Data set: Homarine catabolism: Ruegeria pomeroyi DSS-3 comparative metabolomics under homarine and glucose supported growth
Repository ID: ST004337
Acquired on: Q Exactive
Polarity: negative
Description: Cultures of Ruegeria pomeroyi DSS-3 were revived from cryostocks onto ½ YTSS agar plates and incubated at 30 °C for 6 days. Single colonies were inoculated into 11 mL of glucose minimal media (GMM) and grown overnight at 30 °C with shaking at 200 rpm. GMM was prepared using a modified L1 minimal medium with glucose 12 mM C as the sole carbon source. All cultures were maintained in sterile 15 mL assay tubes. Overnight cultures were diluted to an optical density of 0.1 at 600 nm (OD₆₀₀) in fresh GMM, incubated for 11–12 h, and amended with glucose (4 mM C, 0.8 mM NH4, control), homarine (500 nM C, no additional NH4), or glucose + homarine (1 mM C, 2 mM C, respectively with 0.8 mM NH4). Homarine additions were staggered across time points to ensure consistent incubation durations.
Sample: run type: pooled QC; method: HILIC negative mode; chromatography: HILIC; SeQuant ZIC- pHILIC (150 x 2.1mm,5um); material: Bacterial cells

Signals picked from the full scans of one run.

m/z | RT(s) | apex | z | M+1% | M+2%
147.0553 | 1306 | 4.3e4 | - | - | -
117.0197 | 1306 | 4.2e4 | - | - | -
156.0405 | 1306 | 4.1e4 | - | - | -
154.9588 | 1306 | 3.5e4 | - | - | -
237.0891 | 1306 | 3.4e4 | - | - | -
82.9597 | 1307 | 3.3e4 | - | - | -
214.0804 | 1308 | 1.3e5 | - | - | -
358.8805 | 1309 | 3.9e4 | - | - | -
123.8168 | 1309 | 3.6e4 | - | - | -
138.0662 | 1310 | 2.1e5 | - | - | -
61.0088 | 1310 | 4.6e4 | - | - | -
123.0552 | 1311 | 3.3e5 | - | - | -
76.9867 | 1311 | 1.9e5 | - | - | -
140.0455 | 1311 | 1.6e5 | - | - | -
141.0659 | 1311 | 6.1e4 | - | - | -
336.8986 | 1312 | 3.9e4 | - | - | -
84.9894 | 1313 | 4.2e4 | - | - | -
102.0184 | 1313 | 4.0e4 | - | - | -
61.0165 | 1314 | 1.4e5 | - | - | -
79.0289 | 1314 | 5.5e4 | - | - | -
112.0504 | 1314 | 4.0e4 | - | - | -
157.9083 | 1314 | 3.9e4 | - | - | -
229.0839 | 1314 | 3.5e4 | - | - | -
255.0999 | 1314 | 3.4e4 | - | - | -
217.0726 | 1315 | 3.8e4 | - | - | -
71.0126 | 1316 | 4.3e4 | - | - | -
183.0669 | 1317 | 7.4e4 | - | - | -
61.0261 | 1317 | 5.3e4 | - | - | -
328.8793 | 1317 | 4.0e4 | - | - | -
103.0388 | 1317 | 3.6e4 | - | - | -
88.9868 | 1317 | 3.3e4 | - | - | -
61.0088 | 1318 | 7.7e4 | - | - | -
61.0168 | 1319 | 1.9e5 | - | - | -
93.0445 | 1319 | 3.6e4 | - | - | -
149.0347 | 1320 | 5.1e4 | - | - | -
182.0562 | 1320 | 4.8e4 | - | - | -
85.0030 | 1320 | 4.8e4 | - | - | -
207.0882 | 1320 | 4.2e4 | - | - | -
61.0006 | 1321 | 2.3e5 | - | - | -
232.0836 | 1321 | 5.1e4 | - | - | -
